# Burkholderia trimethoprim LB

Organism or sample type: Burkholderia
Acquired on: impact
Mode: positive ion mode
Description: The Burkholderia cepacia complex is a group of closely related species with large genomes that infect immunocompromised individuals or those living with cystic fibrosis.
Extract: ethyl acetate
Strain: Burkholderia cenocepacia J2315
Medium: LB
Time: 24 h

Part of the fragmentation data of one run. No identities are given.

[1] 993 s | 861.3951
m=861.393 i=100; m=531.118 i=32; m=181.085 i=18; m=532.123 i=10; m=363.039 i=9; m=300.030 i=8; m=533.115 i=5; m=232.097 i=4; m=313.274 i=3; m=364.041 i=2; m=182.088 i=1; m=521.135 i=1

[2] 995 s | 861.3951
m=861.395 i=100; m=531.118 i=46; m=181.085 i=32; m=363.039 i=13; m=300.028 i=12; m=532.122 i=11; m=232.096 i=7; m=533.114 i=5; m=313.274 i=3; m=364.043 i=3; m=182.089 i=2; m=301.031 i=1

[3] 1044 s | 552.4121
m=552.414 i=100; m=95.085 i=5

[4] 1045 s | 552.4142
m=552.413 i=100; m=551.504 i=11

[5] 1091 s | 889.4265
m=889.428 i=100; m=531.120 i=34; m=181.086 i=27; m=300.029 i=10; m=363.042 i=10; m=532.122 i=9; m=232.098 i=5; m=533.122 i=4; m=341.305 i=3

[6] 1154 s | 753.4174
m=753.417 i=100; m=164.008 i=5; m=120.966 i=4

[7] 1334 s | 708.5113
m=495.266 i=100; m=708.511 i=82; m=663.453 i=61; m=551.328 i=50; m=496.269 i=30; m=439.203 i=30; m=664.457 i=28; m=552.333 i=19; m=607.393 i=14; m=440.206 i=6; m=665.457 i=6; m=383.142 i=4
